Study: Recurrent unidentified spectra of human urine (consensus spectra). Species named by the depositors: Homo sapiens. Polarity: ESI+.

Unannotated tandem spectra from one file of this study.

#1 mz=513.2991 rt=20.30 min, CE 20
peak 60.0795 2;
peak 85.0272 3;
peak 130.0851 5;
peak 144.1008 3;
peak 189.1626 1;
peak 203.1784 1;
peak 285.1841 2;
peak 303.1948 4;
peak 321.2053 1;
peak 333.2055 9;
peak 337.1619 1;
peak 337.1984 2;
peak 378.2634 2;
peak 513.2991 100

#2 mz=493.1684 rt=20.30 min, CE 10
peak 317.1361 19;
peak 493.1683 100

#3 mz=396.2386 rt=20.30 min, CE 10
peak 220.1054 1;
peak 373.1704 1;
peak 375.2005 1;
peak 391.1795 1;
peak 396.2387 100

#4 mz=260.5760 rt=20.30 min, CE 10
peak 98.9750 6;
peak 151.0742 100;
peak 152.0774 6;
peak 159.1155 6;
peak 189.0418 11;
peak 190.9847 4;
peak 210.0526 7;
peak 219.0581 4;
peak 240.0628 29;
peak 243.0521 6;
peak 247.1309 6;
peak 249.0681 52

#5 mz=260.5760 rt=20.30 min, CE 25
peak 98.9750 8;
peak 151.0742 100;
peak 152.0774 7;
peak 159.1156 9;
peak 170.0579 5;
peak 170.9950 5;
peak 189.0418 12;
peak 207.0524 5;
peak 240.0629 12;
peak 243.0521 6;
peak 247.1308 6;
peak 249.0683 20

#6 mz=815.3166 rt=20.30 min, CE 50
peak 56.9649 19;
peak 144.9809 5;
peak 175.0432 35;
peak 193.0537 45;
peak 247.0644 8;
peak 249.0799 17;
peak 275.0592 100;
peak 293.0697 98;
peak 316.0856 6;
peak 373.1690 8;
peak 391.1794 21;
peak 409.1899 34;
peak 419.1746 4;
peak 427.2006 12

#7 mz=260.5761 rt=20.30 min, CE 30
peak 98.9750 13;
peak 116.9852 8;
peak 151.0742 100;
peak 152.0774 6;
peak 159.1156 15;
peak 170.9951 5;
peak 171.0313 5;
peak 189.0419 19;
peak 190.9848 6;
peak 207.0525 7;
peak 243.0521 5;
peak 247.1308 7

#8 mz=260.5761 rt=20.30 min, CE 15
peak 98.9750 9;
peak 151.0741 100;
peak 152.0774 7;
peak 159.1155 11;
peak 170.9949 4;
peak 189.0418 10;
peak 190.9846 7;
peak 210.0527 7;
peak 218.0680 4;
peak 219.0576 8;
peak 240.0628 30;
peak 243.0521 5;
peak 247.1309 10;
peak 249.0681 51

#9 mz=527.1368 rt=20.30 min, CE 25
peak 263.0369 8;
peak 291.0317 100;
peak 309.0423 17;
peak 333.2430 9;
peak 351.2145 11

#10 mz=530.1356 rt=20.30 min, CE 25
peak 222.0453 4;
peak 250.0399 10;
peak 268.0510 13;
peak 293.0324 8;
peak 294.0303 100;
peak 312.0410 24;
peak 530.1359 8

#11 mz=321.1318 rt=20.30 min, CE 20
peak 233.0700 1;
peak 257.1915 1;
peak 275.0856 1;
peak 277.0964 3;
peak 280.0868 1;
peak 303.1966 1;
peak 321.1320 100

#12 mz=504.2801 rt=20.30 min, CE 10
peak 293.2106 1;
peak 329.2105 1;
peak 504.2799 100

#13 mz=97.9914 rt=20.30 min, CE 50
peak 55.9342 31;
peak 56.0493 5;
peak 56.9646 100;
peak 70.0651 5;
peak 72.9371 9

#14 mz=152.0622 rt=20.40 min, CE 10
peak 110.0603 1;
peak 152.0622 100

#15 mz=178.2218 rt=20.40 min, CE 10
peak 137.0256 4;
peak 137.9644 5;
peak 146.0309 35;
peak 154.9358 5;
peak 154.9904 5;
peak 155.0361 100;
peak 155.9750 8;
peak 160.1203 9;
peak 172.9433 5

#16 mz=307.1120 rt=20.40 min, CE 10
peak 289.1023 3;
peak 307.1125 100

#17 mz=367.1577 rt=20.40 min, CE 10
peak 178.2244 3;
peak 199.0200 4;
peak 259.0401 2;
peak 282.0573 8;
peak 303.0296 6;
peak 326.0475 26;
peak 326.0684 5;
peak 331.1896 3;
peak 337.1705 4;
peak 344.0573 23;
peak 346.1760 3;
peak 349.1628 3;
peak 349.1984 5;
peak 367.1550 100

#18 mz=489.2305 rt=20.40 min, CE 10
peak 114.0656 1;
peak 275.0588 1;
peak 277.1431 2;
peak 277.2158 2;
peak 295.1535 2;
peak 295.2261 1;
peak 313.1086 2;
peak 313.1427 1;
peak 313.1984 8;
peak 314.1739 1;
peak 331.1192 2;
peak 447.2425 1;
peak 471.1293 1;
peak 489.2305 100

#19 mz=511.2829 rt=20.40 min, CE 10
peak 65.9349 2;
peak 73.0274 2;
peak 93.8665 2;
peak 103.0103 2;
peak 207.9465 2;
peak 292.0541 2;
peak 296.3663 2;
peak 314.6810 3;
peak 317.2108 4;
peak 331.7130 2;
peak 335.1837 6;
peak 335.2209 9;
peak 338.7075 2;
peak 511.2835 100

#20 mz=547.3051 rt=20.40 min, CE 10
peak 84.0537 1;
peak 116.8516 1;
peak 192.7670 1;
peak 222.1063 1;
peak 295.7345 1;
peak 311.7981 1;
peak 371.1479 1;
peak 371.1827 1;
peak 371.2125 1;
peak 395.0963 1;
peak 397.0117 1;
peak 432.1392 1;
peak 445.0696 1;
peak 547.3042 100

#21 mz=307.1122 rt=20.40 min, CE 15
peak 289.1026 4;
peak 307.1125 100

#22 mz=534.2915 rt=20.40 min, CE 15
peak 134.0933 1;
peak 299.1840 1;
peak 305.2463 1;
peak 340.1929 1;
peak 340.2852 1;
peak 358.1376 2;
peak 358.1658 3;
peak 358.2036 4;
peak 358.2952 2;
peak 418.2119 6;
peak 435.6554 1;
peak 459.2138 1;
peak 474.2344 1;
peak 534.2907 100

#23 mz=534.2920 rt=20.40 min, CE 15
peak 114.0664 2;
peak 178.2272 6;
peak 255.0690 4;
peak 283.0646 8;
peak 340.2844 10;
peak 358.1722 3;
peak 358.2054 7;
peak 358.2960 11;
peak 418.0133 11;
peak 419.0136 3;
peak 421.2309 3;
peak 430.0139 5;
peak 471.1736 2;
peak 534.2940 100

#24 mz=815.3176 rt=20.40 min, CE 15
peak 274.1444 9;
peak 275.0594 10;
peak 275.1468 5;
peak 293.0702 100;
peak 311.0804 11;
peak 316.0865 24;
peak 335.0807 9;
peak 361.0600 8;
peak 451.0919 47;
peak 579.2650 10;
peak 609.2744 18;
peak 639.2853 59;
peak 815.3209 5

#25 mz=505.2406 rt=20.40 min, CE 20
peak 199.0213 23;
peak 276.2028 5;
peak 329.1718 10;
peak 329.2097 38;
peak 341.0685 5;
peak 360.0399 18;
peak 362.0804 10;
peak 385.0584 15;
peak 387.0745 11;
peak 397.0577 7;
peak 445.0801 14;
peak 463.0901 10;
peak 464.0509 9;
peak 505.2378 100

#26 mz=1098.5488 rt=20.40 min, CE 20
peak 178.2239 6;
peak 288.1595 4;
peak 329.2114 9;
peak 347.2220 39;
peak 365.2327 100

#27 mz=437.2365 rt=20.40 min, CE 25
peak 54.0713 1;
peak 69.0241 2;
peak 105.0703 1;
peak 120.8597 2;
peak 154.0813 2;
peak 294.3453 2;
peak 316.7365 2;
peak 326.1171 2;
peak 364.1988 2;
peak 414.1054 3;
peak 426.8147 2;
peak 428.9403 2;
peak 437.2368 100

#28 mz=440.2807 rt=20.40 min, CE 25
peak 85.0286 1;
peak 185.1177 2;
peak 223.0273 5;
peak 224.0343 2;
peak 241.0373 1;
peak 255.2118 1;
peak 263.1640 2;
peak 264.1674 3;
peak 265.1418 2;
peak 284.0459 2;
peak 313.7331 1;
peak 399.0605 1;
peak 399.1354 1;
peak 440.2812 100

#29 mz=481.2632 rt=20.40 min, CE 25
peak 305.0706 1;
peak 323.0821 1;
peak 481.2630 100

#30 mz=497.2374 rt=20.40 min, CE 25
peak 119.1474 1;
peak 151.1302 1;
peak 220.9214 1;
peak 228.1538 1;
peak 231.2009 2;
peak 284.7822 2;
peak 321.1673 4;
peak 388.2812 1;
peak 462.2876 2;
peak 497.2366 100

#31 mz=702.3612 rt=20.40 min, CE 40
peak 74.0714 13;
peak 184.0734 7;
peak 343.1653 10;
peak 380.1721 13;
peak 381.1446 29;
peak 396.1553 13;
peak 410.1680 8;
peak 410.1977 9;
peak 411.2033 15;
peak 452.1928 100;
peak 453.2005 7;
peak 454.2085 18;
peak 534.2711 18;
peak 577.2772 7

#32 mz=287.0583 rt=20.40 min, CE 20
peak 156.0214 1;
peak 269.1904 1;
peak 287.0585 100

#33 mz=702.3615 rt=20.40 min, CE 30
peak 74.0712 6;
peak 184.0735 11;
peak 287.1141 10;
peak 302.1499 5;
peak 343.1649 5;
peak 381.1442 9;
peak 411.2025 6;
peak 412.1972 7;
peak 452.1927 77;
peak 453.2006 9;
peak 454.2083 44;
peak 534.2713 21;
peak 577.2767 100;
peak 578.2846 19

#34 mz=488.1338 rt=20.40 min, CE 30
peak 155.9848 11;
peak 181.0842 7;
peak 184.0163 7;
peak 212.0113 100;
peak 240.0791 28;
peak 295.0976 15;
peak 296.1055 9;
peak 312.0999 10;
peak 313.1085 32;
peak 313.1395 7;
peak 313.1972 38;
peak 314.1161 16;
peak 331.1191 23;
peak 447.2412 15

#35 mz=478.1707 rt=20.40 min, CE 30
peak 175.0387 100;
peak 176.0420 7;
peak 217.0493 4;
peak 302.1385 10;
peak 303.1550 16

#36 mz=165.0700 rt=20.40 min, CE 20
peak 109.0288 1;
peak 165.0702 100

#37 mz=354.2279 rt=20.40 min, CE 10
peak 274.1443 1;
peak 354.2278 100

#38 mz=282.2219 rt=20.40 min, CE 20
peak 89.0599 1;
peak 282.2217 100

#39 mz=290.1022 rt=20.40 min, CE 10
peak 201.0544 100;
peak 202.0578 7;
peak 290.1025 29

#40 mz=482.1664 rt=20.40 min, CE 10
peak 184.0970 1;
peak 271.2059 2;
peak 288.1233 1;
peak 289.1802 2;
peak 305.2115 1;
peak 306.1341 4;
peak 306.1709 1;
peak 306.2150 2;
peak 428.2803 1;
peak 429.2270 1;
peak 446.2909 1;
peak 464.2374 1;
peak 465.2125 1;
peak 482.1662 100

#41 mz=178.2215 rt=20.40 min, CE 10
peak 88.0216 21;
peak 114.0372 28;
peak 136.9251 22;
peak 137.9642 66;
peak 154.9357 73;
peak 154.9900 13;
peak 155.0003 24;
peak 155.9332 5;
peak 155.9748 100

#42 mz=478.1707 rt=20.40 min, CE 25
peak 175.0385 100;
peak 176.0419 7;
peak 302.1384 18;
peak 303.1559 10

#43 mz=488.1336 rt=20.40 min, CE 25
peak 212.0113 100;
peak 213.0145 6;
peak 240.0791 10;
peak 295.0979 6;
peak 296.1055 9;
peak 311.1400 5;
peak 312.1005 15;
peak 313.1084 22;
peak 313.1400 5;
peak 313.1972 35;
peak 314.1162 23;
peak 331.1192 32;
peak 372.1218 5;
peak 447.2409 11

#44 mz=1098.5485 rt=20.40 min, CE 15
peak 347.2222 16;
peak 365.2327 100;
peak 541.2650 17

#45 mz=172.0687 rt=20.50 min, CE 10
peak 56.9651 35;
peak 119.0246 10;
peak 128.0298 20;
peak 131.0426 10;
peak 140.0477 100;
peak 148.9758 6;
peak 149.0530 16;
peak 159.1155 47;
peak 160.1188 6

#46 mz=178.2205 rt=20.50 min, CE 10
peak 88.0214 14;
peak 114.0372 8;
peak 122.1045 13;
peak 136.9250 11;
peak 137.9642 41;
peak 145.0286 10;
peak 146.0319 100;
peak 150.0910 10;
peak 154.9356 27;
peak 154.9899 15;
peak 155.0001 20;
peak 155.9750 69;
peak 159.9564 10;
peak 160.1200 10

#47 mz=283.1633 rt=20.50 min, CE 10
peak 61.0400 100

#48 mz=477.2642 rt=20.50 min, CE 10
peak 63.9504 1;
peak 89.1161 1;
peak 130.0673 1;
peak 241.1799 2;
peak 271.0621 1;
peak 283.1700 2;
peak 301.1570 2;
peak 301.1799 14;
peak 302.1378 2;
peak 318.1856 1;
peak 361.0353 1;
peak 399.2007 2;
peak 460.2839 1;
peak 477.2628 100

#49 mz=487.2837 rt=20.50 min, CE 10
peak 185.0961 5;
peak 293.2108 2;
peak 311.2213 3;
peak 386.0631 5;
peak 389.1227 7;
peak 390.1306 2;
peak 409.1521 2;
peak 427.0694 2;
peak 445.0804 2;
peak 446.0411 11;
peak 446.0835 5;
peak 447.0406 2;
peak 464.0942 3;
peak 487.2831 100

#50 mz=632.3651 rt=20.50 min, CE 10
peak 55.9449 3;
peak 69.0426 3;
peak 71.9628 3;
peak 315.1280 3;
peak 339.6696 3;
peak 339.7719 3;
peak 391.7512 3;
peak 402.1014 4;
peak 443.7061 3;
peak 456.3318 6;
peak 460.8926 3;
peak 591.3812 3;
peak 594.6163 3;
peak 632.3649 100

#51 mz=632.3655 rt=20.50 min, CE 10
peak 62.0579 4;
peak 118.0939 6;
peak 153.0899 5;
peak 178.2275 18;
peak 205.0429 5;
peak 316.1963 6;
peak 331.7770 5;
peak 407.3529 6;
peak 439.7803 6;
peak 632.3648 100

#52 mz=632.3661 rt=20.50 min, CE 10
peak 98.1203 2;
peak 114.1369 2;
peak 158.8089 2;
peak 300.2055 2;
peak 393.6756 2;
peak 441.8789 2;
peak 450.9351 2;
peak 455.9921 2;
peak 456.3333 7;
peak 470.0875 2;
peak 503.7714 2;
peak 548.5671 2;
peak 626.4229 3;
peak 632.3650 100

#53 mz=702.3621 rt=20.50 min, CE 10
peak 51.9340 5;
peak 88.8613 4;
peak 178.2244 6;
peak 204.0866 7;
peak 341.6807 4;
peak 410.9082 4;
peak 430.6680 4;
peak 506.8097 4;
peak 549.9949 4;
peak 620.3444 4;
peak 628.6438 4;
peak 629.3104 4;
peak 639.1594 4;
peak 702.3609 100

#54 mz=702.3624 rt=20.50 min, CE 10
peak 50.9077 5;
peak 114.0667 5;
peak 196.0792 4;
peak 199.8705 5;
peak 204.0871 5;
peak 232.8778 5;
peak 233.1498 4;
peak 299.2592 5;
peak 321.7103 5;
peak 348.8235 5;
peak 412.1995 5;
peak 563.6791 5;
peak 589.3036 5;
peak 702.3615 100

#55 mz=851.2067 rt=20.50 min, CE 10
peak 385.0588 32;
peak 427.0694 10;
peak 429.1150 8;
peak 445.0809 100;
peak 445.1175 8;
peak 463.0562 8;
peak 463.0916 33;
peak 501.0712 25;
peak 519.0816 30;
peak 561.0896 14;
peak 579.1006 21;
peak 621.1130 10;
peak 657.1643 10;
peak 675.1727 11

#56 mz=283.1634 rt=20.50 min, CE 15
peak 61.0400 100

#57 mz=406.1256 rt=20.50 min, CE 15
peak 85.0285 5;
peak 159.0287 5;
peak 185.0960 43;
peak 230.0936 16;
peak 365.0694 31;
peak 383.0799 100;
peak 401.0906 13;
peak 406.1253 68

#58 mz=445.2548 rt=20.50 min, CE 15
peak 147.0793 9;
peak 159.1155 44;
peak 187.1103 9;
peak 205.1207 100

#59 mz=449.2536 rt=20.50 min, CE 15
peak 185.0962 13;
peak 238.1520 8;
peak 255.2108 100;
peak 273.1100 22;
peak 273.1458 14;
peak 273.2212 16;
peak 389.0527 5;
peak 408.1187 5;
peak 449.2533 48

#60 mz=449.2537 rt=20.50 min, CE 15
peak 238.1513 14;
peak 248.9695 10;
peak 255.1408 8;
peak 255.2107 100;
peak 273.1100 61;
peak 273.1463 29;
peak 273.2218 17;
peak 333.1037 15;
peak 345.1006 18;
peak 403.1073 11;
peak 405.1220 46;
peak 408.1196 19;
peak 419.1159 24;
peak 449.2523 72
